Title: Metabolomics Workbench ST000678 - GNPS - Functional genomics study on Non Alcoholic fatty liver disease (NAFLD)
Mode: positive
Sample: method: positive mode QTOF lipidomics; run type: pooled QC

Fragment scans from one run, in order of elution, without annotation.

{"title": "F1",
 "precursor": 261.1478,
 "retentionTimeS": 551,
 "msms": [[95.085, 4], [98.976, 100], [99.973, 8], [99.980, 27], [140.999, 22], [158.995, 16], [159.001, 21], [159.032, 37], [160.007, 16], [160.038, 52], [201.024, 34], [201.054, 70], [242.919, 26]]}

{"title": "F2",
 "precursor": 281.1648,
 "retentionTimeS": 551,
 "msms": [[149.022, 60], [150.027, 78], [151.028, 100], [205.086, 5], [206.091, 8], [207.091, 18], [281.164, 27]]}

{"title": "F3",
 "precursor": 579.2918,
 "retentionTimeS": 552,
 "msms": [[301.141, 100], [579.293, 19]]}

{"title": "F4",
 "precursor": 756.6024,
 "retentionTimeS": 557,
 "msms": [[184.072, 1], [236.240, 1], [264.269, 1], [337.242, 14], [372.357, 1], [551.489, 1], [615.512, 1], [615.547, 1], [696.585, 24], [697.489, 2], [738.646, 1], [738.719, 4], [756.608, 100]]}

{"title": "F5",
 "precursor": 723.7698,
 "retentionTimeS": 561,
 "msms": [[311.258, 4], [339.288, 7], [340.294, 6], [423.384, 6], [424.383, 10], [451.417, 6], [452.417, 11], [688.632, 100], [706.640, 7]]}

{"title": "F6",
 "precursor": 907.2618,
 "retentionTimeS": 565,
 "msms": [[221.084, 2], [222.083, 1], [281.049, 2], [282.052, 1], [295.102, 1], [341.017, 3], [342.016, 2], [355.069, 6], [356.071, 5], [429.089, 8], [430.088, 9], [503.111, 1], [504.110, 1], [589.514, 3], [590.528, 1], [603.529, 2], [604.539, 1], [871.773, 2], [872.756, 1], [890.236, 1], [890.784, 1], [907.259, 100]]}

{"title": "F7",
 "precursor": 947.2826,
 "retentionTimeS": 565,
 "msms": [[59.063, 3], [603.526, 1], [883.780, 1], [887.613, 1], [944.740, 1], [947.281, 100]]}

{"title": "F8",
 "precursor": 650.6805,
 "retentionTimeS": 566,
 "msms": [[264.262, 1], [264.274, 2], [268.300, 1], [282.287, 1], [282.316, 13], [300.330, 2], [301.140, 1], [368.386, 5], [369.358, 1], [372.327, 1], [382.405, 2], [614.638, 3], [632.630, 7], [632.664, 24], [633.549, 2], [650.678, 100]]}

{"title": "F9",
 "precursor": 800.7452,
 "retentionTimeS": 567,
 "msms": [[262.251, 3], [264.266, 6], [491.409, 3], [494.491, 7], [500.484, 6], [502.498, 6], [512.504, 3], [518.486, 5], [520.506, 4], [522.524, 11], [531.439, 8], [533.448, 2], [536.490, 2], [538.509, 2], [540.537, 3], [545.448, 3], [548.527, 2], [715.628, 2], [782.733, 70], [783.661, 6], [800.738, 100]]}

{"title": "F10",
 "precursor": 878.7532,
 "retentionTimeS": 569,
 "msms": [[339.290, 4], [467.334, 4], [549.487, 10], [561.485, 9], [563.503, 17], [575.501, 6], [577.517, 30], [578.503, 11], [579.481, 79], [589.515, 14], [591.494, 6], [591.527, 17], [593.510, 3], [603.534, 100], [604.536, 4], [605.518, 28], [607.529, 6], [619.527, 5], [633.543, 4], [731.585, 4], [843.741, 11], [861.735, 22]]}

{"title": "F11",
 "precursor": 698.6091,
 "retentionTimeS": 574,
 "msms": [[313.272, 39], [425.399, 45], [663.627, 100], [681.640, 7]]}

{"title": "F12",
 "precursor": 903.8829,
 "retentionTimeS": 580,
 "msms": [[575.512, 4], [603.533, 100], [604.534, 51], [605.533, 6], [631.562, 4], [821.667, 8], [885.785, 23], [886.779, 9]]}

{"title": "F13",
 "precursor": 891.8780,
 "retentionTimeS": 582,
 "msms": [[311.244, 8], [545.454, 42], [546.457, 58], [573.487, 8], [574.488, 14], [575.502, 11], [576.502, 21], [577.519, 11], [578.522, 15], [591.497, 49], [592.500, 96], [603.536, 43], [604.534, 100], [617.509, 7], [618.515, 13], [620.468, 21], [621.488, 19], [622.489, 48], [856.748, 16], [874.685, 8], [874.752, 36], [891.875, 13]]}

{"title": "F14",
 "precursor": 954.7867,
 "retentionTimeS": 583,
 "msms": [[339.291, 2], [601.511, 2], [603.534, 6], [619.539, 2], [627.521, 2], [629.494, 1], [629.535, 2], [631.524, 2], [637.498, 3], [655.500, 12], [655.550, 4], [796.668, 1], [847.538, 1], [872.671, 1], [883.763, 1], [896.725, 3], [919.753, 10], [937.746, 2], [937.780, 2], [937.808, 2], [951.791, 1], [954.796, 100]]}

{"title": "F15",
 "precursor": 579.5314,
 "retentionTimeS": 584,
 "msms": [[301.140, 100], [579.530, 26]]}

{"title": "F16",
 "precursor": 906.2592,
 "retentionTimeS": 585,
 "msms": [[102.128, 6], [221.081, 3], [281.049, 3], [341.018, 6], [355.071, 11], [429.087, 16], [577.520, 10], [579.483, 3], [589.510, 2], [591.507, 2], [591.536, 4], [603.522, 4], [605.537, 3], [606.517, 2], [607.527, 13], [631.563, 5], [633.537, 5], [804.785, 2], [821.663, 14], [889.238, 3], [889.804, 2], [906.258, 100]]}

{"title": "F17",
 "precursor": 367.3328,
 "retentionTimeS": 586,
 "msms": [[88.113, 100], [89.117, 36], [322.309, 5], [367.336, 30]]}

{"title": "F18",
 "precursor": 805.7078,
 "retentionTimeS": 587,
 "msms": [[284.294, 8], [505.425, 10], [505.514, 10], [506.427, 17], [507.437, 10], [508.442, 17], [520.444, 11], [522.523, 60], [523.528, 100], [533.456, 15], [534.458, 31], [535.471, 9], [536.473, 19], [540.534, 24], [541.537, 44], [547.472, 7], [548.475, 16], [561.487, 8], [562.491, 17], [574.487, 8], [576.503, 10], [787.772, 65]]}

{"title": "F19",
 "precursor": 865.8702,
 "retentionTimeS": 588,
 "msms": [[88.112, 16], [521.450, 28], [548.482, 14], [550.495, 14], [551.509, 13], [552.509, 18], [565.487, 21], [566.481, 36], [574.509, 16], [576.511, 30], [577.507, 34], [578.518, 66], [591.495, 15], [592.512, 14], [604.543, 17], [605.540, 29], [606.562, 16], [797.645, 27], [797.683, 17], [806.793, 11], [848.730, 30], [865.861, 100]]}

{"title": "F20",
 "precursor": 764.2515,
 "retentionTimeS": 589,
 "msms": [[102.127, 60], [465.411, 28], [465.432, 11], [491.408, 22], [493.410, 11], [493.426, 24], [495.445, 60], [519.422, 11], [519.445, 34], [521.434, 15], [521.461, 19], [547.479, 31], [551.325, 8], [577.529, 20], [579.528, 8], [579.550, 12], [607.387, 8], [623.481, 12], [663.441, 8], [729.664, 100], [729.709, 13], [762.309, 14]]}

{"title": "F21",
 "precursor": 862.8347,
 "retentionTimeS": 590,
 "msms": [[88.113, 54], [313.274, 3], [339.291, 4], [549.484, 31], [562.516, 9], [563.517, 27], [575.500, 36], [577.516, 100], [589.482, 5], [603.532, 29], [845.769, 27]]}

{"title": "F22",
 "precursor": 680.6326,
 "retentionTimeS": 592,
 "msms": [[409.381, 12], [439.207, 4], [495.266, 16], [551.329, 21], [607.391, 27], [663.451, 100], [680.635, 25]]}

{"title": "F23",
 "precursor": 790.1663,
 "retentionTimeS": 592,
 "msms": [[184.074, 19], [233.193, 3], [313.278, 6], [339.289, 9], [491.414, 18], [493.395, 6], [495.461, 7], [517.427, 17], [519.443, 43], [521.454, 100], [523.466, 18], [545.457, 9], [547.463, 16], [547.485, 28], [549.518, 4], [573.494, 36], [575.500, 18], [605.550, 54], [649.508, 8], [649.533, 11], [773.644, 7]]}

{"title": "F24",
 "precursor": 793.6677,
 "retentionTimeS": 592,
 "msms": [[237.221, 4], [493.424, 54], [494.428, 75], [495.440, 9], [496.443, 15], [519.440, 17], [520.443, 31], [521.455, 71], [522.458, 100], [547.471, 30], [548.474, 59], [549.487, 27], [550.489, 56], [575.503, 26], [576.506, 60], [577.516, 6], [578.522, 16], [603.532, 7], [604.538, 23], [776.683, 12], [791.178, 4]]}

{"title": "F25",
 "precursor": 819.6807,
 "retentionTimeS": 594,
 "msms": [[311.257, 7], [339.289, 5], [494.427, 6], [519.439, 52], [520.442, 70], [521.454, 34], [522.458, 51], [546.458, 9], [547.470, 74], [548.473, 100], [549.485, 8], [550.491, 15], [573.486, 13], [574.489, 29], [575.501, 40], [576.504, 72], [601.518, 10], [602.521, 26], [603.533, 10], [604.536, 29], [802.698, 25], [817.106, 5]]}

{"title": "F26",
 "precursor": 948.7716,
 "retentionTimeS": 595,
 "msms": [[575.501, 11], [601.516, 4], [603.534, 57], [604.535, 12], [605.539, 13], [621.534, 3], [629.553, 7], [631.564, 100], [632.568, 6], [633.571, 10], [647.561, 6], [648.564, 17], [649.567, 22], [657.574, 3], [659.595, 15], [895.811, 3], [913.816, 61], [931.827, 24]]}

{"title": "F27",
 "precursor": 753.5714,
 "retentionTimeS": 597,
 "msms": [[197.080, 4], [339.289, 13], [340.293, 13], [453.432, 15], [454.432, 23], [717.672, 3], [718.676, 100], [736.681, 5], [753.578, 34]]}

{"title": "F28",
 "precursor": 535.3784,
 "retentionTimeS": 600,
 "msms": [[81.073, 1], [121.100, 2], [135.118, 1], [149.138, 1], [161.135, 2], [175.147, 2], [177.160, 1], [181.086, 1], [197.080, 24], [203.181, 1], [215.180, 1], [217.205, 1], [223.097, 2], [259.127, 1], [285.256, 1], [297.265, 1], [325.282, 2], [339.309, 2], [351.311, 1], [503.344, 3], [517.379, 3], [535.375, 100]]}

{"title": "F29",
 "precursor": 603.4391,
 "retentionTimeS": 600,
 "msms": [[95.087, 1], [109.101, 1], [135.114, 1], [147.114, 1], [149.131, 1], [163.148, 1], [197.079, 19], [203.188, 1], [237.108, 1], [237.120, 1], [263.122, 2], [265.254, 1], [351.305, 1], [407.362, 1], [479.305, 1], [539.415, 1], [571.404, 1], [575.435, 1], [585.418, 2], [585.443, 2], [601.503, 2], [603.437, 100]]}

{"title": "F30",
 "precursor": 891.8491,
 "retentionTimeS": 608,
 "msms": [[88.114, 100], [89.117, 12], [549.490, 3], [577.519, 56], [578.523, 94], [592.501, 3], [603.538, 10], [604.536, 21], [605.554, 8], [606.552, 14], [874.759, 15]]}

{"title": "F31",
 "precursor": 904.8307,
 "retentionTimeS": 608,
 "msms": [[88.113, 2], [102.129, 32], [603.536, 6], [605.542, 2], [904.824, 100]]}

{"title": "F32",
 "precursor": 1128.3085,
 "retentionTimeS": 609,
 "msms": [[207.032, 1], [221.083, 2], [281.051, 4], [295.104, 1], [341.018, 2], [355.069, 10], [369.122, 1], [400.984, 1], [415.047, 1], [429.086, 11], [503.111, 4], [577.123, 1], [873.203, 1], [1111.289, 3], [1128.318, 100]]}

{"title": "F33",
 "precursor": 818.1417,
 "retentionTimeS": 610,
 "msms": [[311.262, 14], [339.291, 17], [495.423, 4], [519.443, 34], [519.474, 14], [521.462, 41], [535.469, 18], [536.469, 7], [545.450, 22], [545.477, 7], [547.473, 55], [549.486, 100], [563.502, 12], [573.487, 26], [573.502, 5], [575.465, 5], [575.508, 15], [577.504, 7], [601.554, 5], [603.536, 12], [603.567, 10], [801.688, 8]]}

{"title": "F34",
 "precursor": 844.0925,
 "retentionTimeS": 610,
 "msms": [[313.270, 4], [521.453, 22], [545.457, 26], [547.466, 19], [549.473, 4], [571.471, 10], [573.486, 35], [575.503, 100], [577.517, 16], [601.522, 9], [603.529, 4], [827.700, 4], [827.730, 5]]}

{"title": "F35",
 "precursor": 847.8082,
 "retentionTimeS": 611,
 "msms": [[311.258, 7], [339.289, 11], [340.293, 8], [521.455, 7], [522.458, 15], [547.468, 65], [548.472, 83], [549.483, 45], [550.487, 57], [573.486, 18], [574.488, 32], [575.499, 71], [576.502, 100], [577.515, 8], [578.517, 14], [601.516, 20], [602.519, 40], [603.532, 33], [604.534, 56], [630.552, 7], [830.727, 37], [845.050, 7]]}

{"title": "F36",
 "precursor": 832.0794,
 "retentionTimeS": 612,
 "msms": [[221.081, 14], [281.052, 30], [355.069, 40], [415.036, 17], [429.083, 24], [503.107, 25], [509.462, 17], [519.450, 13], [533.449, 39], [535.459, 13], [547.487, 17], [549.468, 25], [559.487, 15], [561.461, 20], [561.487, 24], [563.499, 100], [575.489, 23], [575.513, 16], [576.516, 17], [577.507, 20], [813.714, 24], [830.112, 11]]}

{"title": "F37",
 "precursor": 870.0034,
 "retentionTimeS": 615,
 "msms": [[88.113, 4], [233.189, 29], [271.244, 9], [289.253, 6], [313.266, 10], [521.442, 5], [522.491, 5], [523.460, 8], [547.469, 67], [549.478, 10], [571.465, 35], [573.485, 18], [577.509, 5], [587.493, 7], [597.500, 15], [599.511, 14], [601.520, 100], [603.538, 54], [627.547, 5], [853.694, 11], [853.727, 30], [867.997, 11]]}

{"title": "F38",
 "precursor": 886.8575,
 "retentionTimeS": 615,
 "msms": [[561.486, 18], [562.490, 10], [563.497, 20], [573.486, 6], [575.500, 33], [576.505, 7], [577.510, 8], [586.489, 5], [587.502, 100], [589.517, 69], [599.501, 7], [601.516, 59], [603.531, 18], [604.603, 9], [615.533, 40], [616.537, 6], [617.541, 8], [627.532, 9], [629.537, 5], [632.632, 7], [868.849, 11], [869.755, 36]]}

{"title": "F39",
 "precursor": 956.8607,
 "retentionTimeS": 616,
 "msms": [[88.113, 2], [102.128, 28], [956.853, 100]]}

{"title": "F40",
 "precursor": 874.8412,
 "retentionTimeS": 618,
 "msms": [[340.293, 6], [549.486, 17], [550.490, 40], [551.494, 39], [573.487, 25], [574.490, 62], [575.496, 89], [576.506, 10], [577.512, 16], [578.522, 6], [579.525, 7], [600.504, 7], [601.513, 13], [602.522, 11], [603.532, 61], [604.537, 90], [605.539, 100], [628.537, 5], [629.541, 8], [839.737, 7], [857.752, 29], [871.979, 5]]}

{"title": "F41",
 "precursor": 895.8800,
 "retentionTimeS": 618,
 "msms": [[88.114, 100], [89.117, 33], [549.488, 15], [549.538, 10], [550.487, 7], [551.504, 28], [573.484, 44], [576.496, 13], [577.537, 10], [578.517, 6], [597.489, 15], [622.466, 7], [623.491, 9], [627.516, 14], [627.536, 11], [627.557, 15], [827.688, 11], [827.714, 9], [860.692, 12], [860.760, 9], [878.722, 10], [892.965, 7]]}

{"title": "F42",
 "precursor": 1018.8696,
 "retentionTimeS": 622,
 "msms": [[88.113, 11], [187.114, 1], [550.488, 6], [575.497, 8], [576.474, 1], [577.506, 4], [578.521, 2], [603.557, 3], [627.514, 3], [677.436, 2], [701.642, 4], [848.791, 8], [854.721, 5], [854.747, 4], [879.746, 12], [956.722, 3], [958.742, 11], [1001.687, 25], [1001.715, 19], [1001.747, 3], [1018.870, 100]]}

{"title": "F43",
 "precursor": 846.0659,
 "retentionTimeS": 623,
 "msms": [[523.456, 4], [523.480, 7], [545.444, 5], [546.441, 7], [547.444, 3], [547.473, 55], [549.482, 26], [563.478, 5], [563.499, 28], [563.524, 6], [573.490, 38], [574.496, 3], [575.504, 54], [576.505, 20], [577.514, 100], [591.518, 5], [591.555, 10], [601.519, 13], [603.525, 25], [827.735, 6], [828.729, 7], [829.722, 9]]}

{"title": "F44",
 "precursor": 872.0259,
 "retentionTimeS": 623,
 "msms": [[313.279, 4], [339.290, 4], [547.456, 3], [547.488, 3], [549.487, 30], [551.519, 4], [573.486, 63], [575.500, 32], [577.515, 7], [599.498, 11], [600.503, 3], [601.517, 23], [602.517, 5], [603.536, 100], [604.532, 6], [605.557, 3], [627.531, 4], [855.718, 5], [855.751, 8], [855.782, 3]]}

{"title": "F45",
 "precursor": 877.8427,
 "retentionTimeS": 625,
 "msms": [[339.288, 3], [340.291, 4], [341.294, 3], [550.488, 5], [551.492, 8], [552.497, 5], [575.503, 14], [576.506, 60], [577.509, 100], [578.513, 90], [579.524, 31], [580.527, 23], [602.521, 10], [603.528, 25], [604.534, 48], [605.541, 63], [606.543, 55], [631.549, 4], [632.559, 4], [860.768, 20], [874.996, 4]]}

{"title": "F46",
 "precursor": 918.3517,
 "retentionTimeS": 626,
 "msms": [[612.885, 17], [613.890, 99], [614.896, 17], [918.351, 100]]}

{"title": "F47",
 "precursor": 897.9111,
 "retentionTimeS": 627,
 "msms": [[339.290, 36], [537.475, 58], [549.499, 27], [563.508, 100], [565.529, 27], [573.481, 35], [574.497, 39], [575.491, 81], [575.516, 32], [576.509, 28], [577.516, 83], [591.540, 30], [598.585, 30], [599.500, 27], [624.548, 29], [627.519, 56], [628.523, 37], [629.552, 37], [879.768, 33], [880.754, 73], [881.805, 44], [897.906, 78]]}

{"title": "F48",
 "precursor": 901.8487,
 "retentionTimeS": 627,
 "msms": [[245.227, 6], [263.237, 12], [265.253, 7], [339.289, 18], [340.293, 13], [549.488, 7], [550.491, 11], [575.503, 26], [576.505, 35], [577.519, 9], [578.521, 24], [601.517, 68], [602.521, 100], [603.532, 65], [604.535, 90], [627.534, 6], [628.538, 12], [629.550, 22], [630.552, 37], [866.768, 16], [884.776, 64], [898.925, 8]]}

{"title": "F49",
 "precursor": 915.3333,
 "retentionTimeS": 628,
 "msms": [[579.524, 1], [589.513, 3], [590.519, 4], [591.523, 6], [603.527, 2], [604.542, 4], [605.537, 3], [609.862, 2], [610.872, 32], [611.878, 34], [612.881, 21], [613.890, 7], [614.623, 2], [615.533, 7], [616.541, 3], [629.537, 2], [632.629, 12], [633.641, 3], [650.636, 3], [896.870, 5], [897.878, 2], [915.331, 100]]}

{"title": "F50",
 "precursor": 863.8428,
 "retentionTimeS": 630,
 "msms": [[538.490, 4], [550.489, 4], [562.489, 4], [563.502, 59], [564.506, 100], [565.514, 4], [566.522, 9], [575.502, 12], [576.506, 23], [577.518, 27], [578.521, 53], [589.519, 19], [590.522, 42], [591.534, 13], [592.537, 29], [603.534, 16], [604.537, 36], [846.760, 8]]}

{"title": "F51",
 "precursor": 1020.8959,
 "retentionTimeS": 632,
 "msms": [[88.113, 11], [136.016, 3], [552.526, 3], [577.525, 13], [578.508, 5], [605.565, 2], [876.792, 8], [883.754, 2], [1003.691, 9], [1003.737, 48], [1020.899, 100]]}

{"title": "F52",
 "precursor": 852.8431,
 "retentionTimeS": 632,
 "msms": [[550.490, 7], [551.500, 26], [552.505, 59], [553.508, 60], [577.518, 27], [578.520, 87], [579.524, 100], [580.533, 4], [581.535, 4], [606.553, 4], [607.553, 6], [835.756, 4]]}

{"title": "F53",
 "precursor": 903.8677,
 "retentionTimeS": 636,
 "msms": [[265.252, 7], [266.256, 4], [339.289, 6], [340.293, 4], [576.507, 4], [578.522, 12], [602.610, 3], [603.531, 87], [604.535, 100], [605.553, 8], [605.952, 6], [606.151, 7], [606.340, 5], [606.522, 7], [629.549, 3], [630.553, 8], [632.568, 5], [868.784, 3], [886.791, 35], [900.934, 6]]}

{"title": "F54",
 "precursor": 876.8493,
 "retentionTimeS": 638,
 "msms": [[265.252, 4], [549.487, 4], [551.502, 10], [575.503, 19], [577.516, 100], [579.532, 7], [603.532, 73], [605.548, 23], [859.774, 9]]}

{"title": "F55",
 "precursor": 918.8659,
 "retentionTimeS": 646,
 "msms": [[566.521, 6], [590.519, 11], [591.526, 21], [592.537, 33], [593.540, 34], [603.529, 17], [604.537, 38], [605.541, 43], [606.550, 8], [607.558, 7], [616.536, 10], [617.544, 33], [618.550, 87], [619.557, 100], [629.545, 7], [630.551, 24], [631.555, 31], [632.571, 12], [633.570, 12], [644.568, 8], [645.570, 13], [901.805, 29]]}

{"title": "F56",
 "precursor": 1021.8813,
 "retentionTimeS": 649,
 "msms": [[59.063, 3], [217.201, 1], [724.614, 1], [936.767, 4], [936.815, 12], [1004.740, 1], [1004.852, 3], [1021.889, 100]]}

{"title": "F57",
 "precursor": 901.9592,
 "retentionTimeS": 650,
 "msms": [[576.498, 6], [577.519, 15], [578.522, 21], [601.513, 24], [602.519, 42], [603.529, 100], [604.532, 27], [619.572, 8], [628.541, 7], [629.556, 5], [630.554, 6], [631.576, 5], [884.756, 3], [884.781, 8]]}

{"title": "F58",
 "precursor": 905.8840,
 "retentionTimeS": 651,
 "msms": [[265.252, 4], [576.504, 4], [577.517, 20], [578.520, 32], [579.534, 5], [580.535, 10], [603.531, 52], [604.535, 74], [605.546, 73], [606.549, 100], [631.563, 16], [632.567, 33], [633.582, 3], [634.583, 7], [888.809, 14], [902.941, 4]]}

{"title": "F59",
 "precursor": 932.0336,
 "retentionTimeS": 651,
 "msms": [[265.252, 5], [339.289, 3], [575.503, 4], [576.506, 6], [577.518, 9], [578.521, 14], [603.531, 52], [604.535, 71], [605.549, 21], [606.550, 31], [629.549, 15], [630.552, 28], [631.562, 67], [632.566, 100], [633.603, 4], [634.588, 5], [657.581, 8], [658.583, 18], [660.600, 10], [896.812, 4], [914.822, 36], [928.874, 6]]}

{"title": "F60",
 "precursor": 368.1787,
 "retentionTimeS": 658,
 "msms": [[88.113, 100], [89.115, 41], [90.123, 3], [108.087, 5], [323.310, 16]]}

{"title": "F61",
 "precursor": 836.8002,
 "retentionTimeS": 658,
 "msms": [[536.485, 8], [537.472, 4], [537.514, 39], [549.486, 26], [561.753, 3], [563.531, 100], [565.553, 50], [577.518, 25], [591.571, 28], [651.534, 10], [819.788, 7]]}

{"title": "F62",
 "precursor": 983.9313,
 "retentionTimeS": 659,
 "msms": [[339.290, 9], [603.534, 9], [604.537, 15], [605.549, 22], [606.553, 43], [627.533, 14], [628.538, 22], [630.553, 8], [631.565, 24], [632.569, 39], [655.565, 18], [656.569, 36], [658.584, 14], [659.597, 53], [660.600, 94], [681.579, 11], [682.585, 25], [683.598, 37], [684.600, 78], [710.615, 14], [948.846, 16], [966.856, 100]]}

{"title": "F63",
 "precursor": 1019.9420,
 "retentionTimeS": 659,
 "msms": [[102.130, 1], [104.075, 1], [189.163, 1], [243.211, 1], [369.350, 19], [651.610, 1], [698.606, 1], [731.670, 1], [737.636, 2], [737.697, 2], [937.818, 21], [961.813, 1], [987.846, 4], [1019.929, 100]]}
